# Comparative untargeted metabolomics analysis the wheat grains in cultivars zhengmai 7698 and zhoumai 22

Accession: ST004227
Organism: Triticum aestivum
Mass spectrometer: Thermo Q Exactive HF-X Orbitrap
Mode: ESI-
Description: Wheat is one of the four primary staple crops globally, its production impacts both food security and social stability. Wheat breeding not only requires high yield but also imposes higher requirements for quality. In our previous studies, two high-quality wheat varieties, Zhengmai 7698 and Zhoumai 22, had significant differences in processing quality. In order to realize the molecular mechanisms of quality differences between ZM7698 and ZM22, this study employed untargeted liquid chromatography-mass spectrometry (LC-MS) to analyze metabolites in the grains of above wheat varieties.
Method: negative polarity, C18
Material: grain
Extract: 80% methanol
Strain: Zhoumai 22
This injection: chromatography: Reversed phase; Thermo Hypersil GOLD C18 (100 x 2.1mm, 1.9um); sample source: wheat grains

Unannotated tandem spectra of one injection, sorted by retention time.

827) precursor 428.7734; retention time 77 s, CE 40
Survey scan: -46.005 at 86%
strong (>30%): 108.901 110.898 131.045 355.089
medium (5-30%): 78.958 96.969 113.024 113.034 114.019 170.903 204.979 206.979 214.244 214.829 214.849 214.869 258.765 300.995
weak (<5%): 71.014 85.029 87.008 137.014 143.009 145.062 184.832 214.214 214.809 324.835 348.430

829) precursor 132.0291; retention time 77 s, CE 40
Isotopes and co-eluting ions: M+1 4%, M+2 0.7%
strong (>30%): 55.304 56.711 62.352 64.044 88.040

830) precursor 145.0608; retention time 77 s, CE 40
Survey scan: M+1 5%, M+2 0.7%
strong (>30%): 62.425 71.744 79.279 81.623 120.428

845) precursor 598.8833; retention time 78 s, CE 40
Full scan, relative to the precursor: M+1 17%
strong (>30%): 51.940 108.902 132.030 196.012 221.100 300.970 301.009 389.215

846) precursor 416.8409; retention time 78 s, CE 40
strong (>30%): 92.927 94.925 96.969 108.902 110.898 131.045 195.053
medium (5-30%): 78.958 113.036 114.020 145.062 204.980 206.978 268.986 280.139 281.805 301.008 342.753

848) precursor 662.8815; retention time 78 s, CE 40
strong (>30%): 213.906
medium (5-30%): 158.147 300.989 359.326 374.267 602.903
weak (<5%): 54.971

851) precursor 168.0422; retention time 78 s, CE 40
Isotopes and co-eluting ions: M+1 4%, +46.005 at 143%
strong (>30%): 78.958 96.959
weak (<5%): 79.956 80.964 132.867 150.970

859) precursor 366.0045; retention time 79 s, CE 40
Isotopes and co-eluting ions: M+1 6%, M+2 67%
strong (>30%): 108.901
medium (5-30%): 78.958 132.030 195.051 242.079
weak (<5%): 51.938 59.061 75.008 96.969 105.019 129.020 177.042 300.983

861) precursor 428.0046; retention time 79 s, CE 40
strong (>30%): 78.958 96.968 170.901 214.958 242.079
medium (5-30%): 104.035 108.902 152.996 168.032 171.007 214.983 245.045 300.976
weak (<5%): 78.076 89.035 103.114 187.043 292.074 320.212 337.980 423.371

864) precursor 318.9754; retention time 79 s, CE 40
strong (>30%): 61.987 245.043
medium (5-30%): 78.958 96.969 108.901 152.995 170.903 171.006
weak (<5%): 89.023 92.927 94.924 101.024 132.030 165.995 182.913 242.083 243.086 300.980 301.108 313.974

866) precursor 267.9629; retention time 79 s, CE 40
strong (>30%): 132.029
medium (5-30%): 88.039 89.006 115.003 124.876 167.037 215.880
weak (<5%): 71.013 101.006 130.003 149.027 158.985 194.067 214.906

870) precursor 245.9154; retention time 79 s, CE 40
strong (>30%): 78.958 152.995 153.998 171.006 172.009
medium (5-30%): 96.968 169.985 216.201
weak (<5%): 61.988 94.981 95.025 96.009 113.035 114.019 115.003 119.035 120.038 130.062 131.047 210.070 228.064 245.919

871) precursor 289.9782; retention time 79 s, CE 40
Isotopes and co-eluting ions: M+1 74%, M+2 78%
strong (>30%): 78.958 140.011 214.048 216.200
medium (5-30%): 60.089 96.969 128.034 154.000 156.896 170.965 216.057 216.162 216.238 253.932

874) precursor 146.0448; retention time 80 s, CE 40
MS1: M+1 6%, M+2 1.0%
strong (>30%): 54.300 62.355 68.946 115.363 117.171 120.657

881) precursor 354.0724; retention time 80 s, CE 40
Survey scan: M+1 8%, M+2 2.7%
strong (>30%): 78.958 96.968
weak (<5%): 217.919 217.946 242.083 354.072

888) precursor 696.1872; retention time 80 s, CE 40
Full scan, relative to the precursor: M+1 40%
strong (>30%): 96.969 217.976 218.002 300.995
medium (5-30%): 66.036 467.807 656.217

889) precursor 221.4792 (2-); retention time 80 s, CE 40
strong (>30%): 59.013 71.013 85.028 101.023 129.018 131.034
medium (5-30%): 55.018 57.033 69.034 72.992 73.028 81.034 83.013 83.049 87.008 89.023 97.029 99.008 99.045 111.044 113.023 115.040 125.024 159.029 161.045 203.058 214.797 214.819 214.840 217.984
weak (<5%): 117.055 127.040 141.019 143.035 300.974 301.011

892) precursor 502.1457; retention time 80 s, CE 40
strong (>30%): 216.423 300.998
medium (5-30%): 62.388 151.879 216.398 475.405

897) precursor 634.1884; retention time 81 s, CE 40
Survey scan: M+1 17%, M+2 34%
strong (>30%): 213.763 242.080
medium (5-30%): 78.078 78.958 166.135 300.965 301.005 377.089

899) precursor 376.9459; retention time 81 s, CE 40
strong (>30%): 341.109
medium (5-30%): 59.013 71.013 89.023 119.034 179.055 215.032 300.991
weak (<5%): 101.024 113.024 161.046 197.024

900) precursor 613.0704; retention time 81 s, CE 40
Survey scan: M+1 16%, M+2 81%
strong (>30%): 108.901 301.005
medium (5-30%): 50.077 50.928 53.052 300.962 539.145

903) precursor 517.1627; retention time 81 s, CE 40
strong (>30%): 89.034 132.040 175.046
medium (5-30%): 72.008 115.015 296.256 300.994 407.037
weak (<5%): 121.864

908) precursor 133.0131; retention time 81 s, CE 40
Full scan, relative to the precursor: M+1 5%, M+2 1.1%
strong (>30%): 51.569 58.682 60.382 62.364 63.860 66.710 94.136

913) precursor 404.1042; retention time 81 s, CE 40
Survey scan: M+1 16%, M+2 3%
strong (>30%): 61.987
medium (5-30%): 213.907
weak (<5%): 96.960 301.005

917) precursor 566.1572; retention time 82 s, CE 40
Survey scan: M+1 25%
strong (>30%): 61.987
weak (<5%): 301.003 566.159

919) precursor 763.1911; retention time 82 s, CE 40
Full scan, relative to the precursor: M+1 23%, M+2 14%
strong (>30%): 78.958 96.968 216.069
medium (5-30%): 300.970 301.007
weak (<5%): 514.944 527.306

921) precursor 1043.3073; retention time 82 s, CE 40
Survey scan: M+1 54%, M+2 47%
strong (>30%): 300.979 539.146 709.875
medium (5-30%): 306.086 340.156 398.822 425.092 503.164 643.413

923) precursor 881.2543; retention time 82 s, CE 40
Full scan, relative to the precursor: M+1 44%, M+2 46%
strong (>30%): 300.994
medium (5-30%): 107.898 276.233 360.834 453.314 709.988

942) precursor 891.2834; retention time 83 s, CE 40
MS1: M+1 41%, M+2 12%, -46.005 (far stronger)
strong (>30%): 76.887 121.984 249.873 300.986

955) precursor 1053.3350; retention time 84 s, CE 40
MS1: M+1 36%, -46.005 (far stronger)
strong (>30%): 300.991
medium (5-30%): 176.037 180.799 713.249 834.115 847.362 900.498 932.784

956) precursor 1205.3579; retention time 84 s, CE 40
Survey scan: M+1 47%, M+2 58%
strong (>30%): 300.984 701.191 710.233
medium (5-30%): 277.281 309.224 456.762 536.463 665.211 710.364 779.995

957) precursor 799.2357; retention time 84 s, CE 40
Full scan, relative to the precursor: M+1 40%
strong (>30%): 115.004 133.013 301.002
medium (5-30%): 71.013 103.019 295.104 300.960 313.817 336.309 384.982 542.153 615.988 711.326 767.771

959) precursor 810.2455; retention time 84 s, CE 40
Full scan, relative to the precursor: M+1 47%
strong (>30%): 144.030 161.055 241.847 300.958 301.006 306.081 372.666 399.208 520.636

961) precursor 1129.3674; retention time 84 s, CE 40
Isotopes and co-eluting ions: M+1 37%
strong (>30%): 213.935 625.202
medium (5-30%): 234.016 301.001 363.819 435.514 468.768

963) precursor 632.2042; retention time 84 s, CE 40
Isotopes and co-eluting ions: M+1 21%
strong (>30%): 128.034
medium (5-30%): 300.989 503.162
weak (<5%): 59.013 71.013 74.902 89.023 98.884 433.416 438.827

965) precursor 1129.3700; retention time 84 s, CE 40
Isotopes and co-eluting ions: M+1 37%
strong (>30%): 300.997 625.201
medium (5-30%): 89.024 251.284 294.810 429.872 435.185 435.937 493.802 878.694

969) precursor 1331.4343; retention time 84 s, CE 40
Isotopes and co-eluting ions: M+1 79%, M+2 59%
strong (>30%): 300.969 665.211 827.267
medium (5-30%): 135.938 179.055 301.011 306.721 470.492 710.810

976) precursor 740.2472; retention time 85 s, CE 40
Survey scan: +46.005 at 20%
strong (>30%): 74.024 116.036 236.081 300.964 301.007
medium (5-30%): 54.963 131.987 159.081 185.969 265.274 536.048 558.343 711.230 711.356

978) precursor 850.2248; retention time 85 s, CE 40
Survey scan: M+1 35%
strong (>30%): 78.958 300.966 301.011 346.057 712.415
medium (5-30%): 140.834 145.885 159.015 550.863

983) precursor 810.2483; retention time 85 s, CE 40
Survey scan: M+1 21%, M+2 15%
strong (>30%): 300.987 710.333
medium (5-30%): 92.021 183.104 306.078 317.389 495.241
